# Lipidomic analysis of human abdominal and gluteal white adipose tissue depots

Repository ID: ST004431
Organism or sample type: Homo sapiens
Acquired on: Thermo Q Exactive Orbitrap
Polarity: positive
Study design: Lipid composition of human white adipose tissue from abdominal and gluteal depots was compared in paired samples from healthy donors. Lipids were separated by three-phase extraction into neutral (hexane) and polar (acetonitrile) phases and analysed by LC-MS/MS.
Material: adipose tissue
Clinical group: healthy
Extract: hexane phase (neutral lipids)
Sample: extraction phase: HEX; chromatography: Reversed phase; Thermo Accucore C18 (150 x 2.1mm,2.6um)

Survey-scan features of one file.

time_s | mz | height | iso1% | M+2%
1501 | 1045.915 | 2.4e5 | 78 | -
1501 | 619.603 | 2.3e5 | - | -
1501 | 958.921 | 1.9e5 | - | -
1503 | 909.789 | 5.8e5 | 58 | -
1503 | 1035.872 | 5.2e5 | 63 | -
1503 | 626.846 | 1.3e5 | - | -
1506 | 651.868 | 1.7e5 | - | -
1506 | 642.533 | 1.3e5 | - | -
1506 | 431.918 | 1.3e5 | - | -
1506 | 930.887 | 1.2e5 | - | -
1506 | 585.529 | 1.1e5 | - | -
1509 | 970.917 | 1.1e6 | 67 | -
1509 | 607.567 | 9.4e5 | 43 | -
1509 | 982.812 | 3.6e5 | - | -
1509 | 579.536 | 1.9e5 | - | -
1509 | 760.222 | 1.4e5 | - | -
1512 | 1043.014 | 9.2e5 | 83 | -
1512 | 864.840 | 6.2e5 | 62 | -
1512 | 1159.058 | 6.1e5 | 89 | 33
1512 | 1064.993 | 3.6e5 | 74 | -
1512 | 1164.013 | 3.4e5 | 66 | -
1512 | 976.876 | 2.4e5 | - | -
1512 | 864.766 | 1.7e5 | - | -
1512 | 493.123 | 1.2e5 | - | -
1514 | 969.826 | 6.1e5 | 56 | -
1514 | 869.795 | 3.5e5 | 59 | -
1514 | 593.587 | 1.8e5 | - | -
1517 | 268.199 | 1.3e5 | - | -
1520 | 452.323 | 7.9e5 | - | -
1520 | 272.259 | 6.8e5 | 18 | -
1520 | 883.772 | 6.1e5 | - | -
1520 | 436.343 | 4.9e5 | - | -
1520 | 897.731 | 1.7e5 | - | -
1523 | 920.862 | 1.0e6 | 69 | -
1523 | 612.558 | 7.9e5 | - | -
1523 | 482.406 | 6.5e5 | - | -
1523 | 1061.869 | 4.8e5 | 71 | -
1523 | 1133.044 | 4.6e5 | 78 | -
1523 | 281.248 | 2.9e5 | - | -
1523 | 925.817 | 2.6e5 | - | -
1523 | 1137.996 | 2.5e5 | 82 | -
1523 | 844.741 | 1.5e5 | - | -
1523 | 636.558 | 1.4e5 | - | -
1523 | 314.278 | 1.2e5 | - | -
1523 | 828.812 | 1.2e5 | - | -
1525 | 1017.955 | 1.2e6 | 29 | -
1525 | 1028.957 | 7.8e5 | 64 | -
1525 | 932.902 | 3.7e5 | 63 | -
1525 | 654.333 | 2.8e5 | - | -
1525 | 439.383 | 1.7e5 | - | -
1525 | 252.189 | 1.5e5 | - | -
1525 | 601.523 | 1.4e5 | - | -
1525 | 918.812 | 1.4e5 | - | -
1525 | 516.392 | 1.4e5 | - | -
1525 | 709.826 | 1.3e5 | - | -
1525 | 558.511 | 1.2e5 | - | -
1525 | 326.233 | 1.1e5 | - | -
1528 | 977.888 | 1.2e6 | 69 | -
1528 | 998.947 | 2.3e5 | - | -
1528 | 425.135 | 2.0e5 | - | -
1528 | 604.538 | 1.4e5 | - | -
1528 | 793.711 | 1.1e5 | - | -
1531 | 949.858 | 4.6e5 | - | -
1531 | 388.343 | 1.6e5 | - | -
1531 | 887.790 | 1.5e5 | - | -
1533 | 866.855 | 1.6e6 | 62 | 21
1533 | 871.810 | 8.7e5 | 62 | -
1533 | 437.347 | 1.4e5 | - | -
1536 | 927.836 | 8.7e5 | 77 | 35
1539 | 906.888 | 3.7e5 | 60 | -
1539 | 963.998 | 1.8e5 | - | -
1539 | 911.841 | 1.7e5 | - | -
1539 | 772.275 | 1.5e5 | - | -
1539 | 651.336 | 1.2e5 | - | -
1539 | 894.849 | 1.2e5 | - | -
1539 | 459.304 | 1.1e5 | - | -
1541 | 638.573 | 5.1e5 | - | -
1541 | 962.831 | 2.7e5 | - | -
1544 | 855.742 | 6.2e5 | - | -
1544 | 500.396 | 1.2e5 | - | -
1544 | 432.333 | 1.1e5 | - | -
1544 | 769.713 | 1.0e5 | - | -
1544 | 439.873 | 1.0e5 | - | -
1547 | 918.888 | 8.3e5 | 65 | -
1547 | 923.842 | 4.9e5 | 54 | -
1547 | 1068.991 | 2.1e5 | - | -
1547 | 479.263 | 1.1e5 | - | -
1547 | 916.797 | 1.1e5 | - | -
1550 | 951.874 | 1.7e6 | 69 | 25
1550 | 383.205 | 1.3e6 | 21 | -
1550 | 882.762 | 8.5e5 | - | -
1550 | 1047.931 | 5.6e5 | 77 | 36
1550 | 905.761 | 4.2e5 | - | -
1550 | 610.542 | 3.2e5 | 36 | -
1550 | 1023.874 | 3.0e5 | 87 | -
1550 | 1033.914 | 1.8e5 | - | -
1550 | 647.636 | 1.7e5 | - | -
1550 | 870.758 | 1.4e5 | - | -
1550 | 490.376 | 1.0e5 | - | -
1552 | 854.731 | 3.3e5 | - | -
